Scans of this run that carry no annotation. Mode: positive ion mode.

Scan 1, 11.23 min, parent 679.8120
117.096 = 753
175.138 = 574
389.253 = 738
438.292 = 630
447.296 = 999
467.314 = 536
496.333 = 551
505.339 = 774
563.376 = 742
621.419 = 612

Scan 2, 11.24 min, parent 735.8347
117.095 = 49
395.251 = 45
424.273 = 45
438.287 = 51
447.291 = 47
453.296 = 57
467.311 = 44
482.315 = 43
563.375 = 39
735.835 = 999

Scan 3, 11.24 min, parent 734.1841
99.085 = 769
117.096 = 999
175.136 = 953
389.252 = 766
424.274 = 800
453.295 = 752
482.314 = 794
505.336 = 824
621.414 = 766
679.459 = 889

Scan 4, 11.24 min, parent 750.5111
99.085 = 35
117.095 = 42
175.137 = 37
467.311 = 35
475.307 = 43
496.329 = 38
504.329 = 42
533.345 = 38
737.499 = 38
750.511 = 999

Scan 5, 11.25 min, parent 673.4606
117.095 = 526
175.136 = 335
447.293 = 330
563.366 = 379
621.415 = 299
669.948 = 602
670.207 = 380
670.450 = 999
670.711 = 537
670.949 = 522

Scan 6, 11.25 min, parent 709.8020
686.802 = 949
687.138 = 999
687.473 = 578
687.807 = 292
688.144 = 152
706.148 = 205
706.485 = 343
706.818 = 266
707.720 = 118
707.971 = 116

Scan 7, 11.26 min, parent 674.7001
87.050 = 96
115.080 = 87
117.095 = 180
175.135 = 166
389.254 = 114
409.269 = 121
447.288 = 162
505.327 = 131
621.413 = 104
674.699 = 999

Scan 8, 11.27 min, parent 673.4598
87.048 = 238
117.095 = 408
175.138 = 274
447.290 = 276
669.946 = 702
670.205 = 786
670.456 = 999
670.707 = 472
670.946 = 312
671.201 = 272

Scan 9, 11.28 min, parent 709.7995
686.802 = 990
687.138 = 999
687.472 = 564
687.804 = 334
706.149 = 410
706.483 = 701
706.819 = 553
707.155 = 225
707.474 = 154
707.721 = 156

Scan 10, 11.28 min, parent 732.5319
117.096 = 999
395.253 = 589
419.263 = 547
424.272 = 556
438.290 = 662
447.294 = 739
453.293 = 598
540.358 = 627
621.423 = 552
679.459 = 605

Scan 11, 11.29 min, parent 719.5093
117.095 = 999
175.138 = 692
375.239 = 591
447.296 = 896
460.304 = 609
467.313 = 596
679.459 = 614
716.487 = 579
717.492 = 602
717.733 = 772

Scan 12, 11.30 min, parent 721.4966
117.096 = 63
389.254 = 65
402.262 = 76
409.272 = 71
431.282 = 68
438.287 = 74
447.296 = 65
489.323 = 63
621.420 = 70
721.496 = 999

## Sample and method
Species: Mus musculus
MS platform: impact
Run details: infection phase: pre; extract: 50% methanol; health: Chagas disease (infected); time: day 0 post-infection; method: LC-MS C18 positive ESI, maXis Impact; treatment: Trypanosoma cruzi infection (CL+Luc); latitude and longitude as deposited: 32.84 N, 117.26 W; material: feces
Accession: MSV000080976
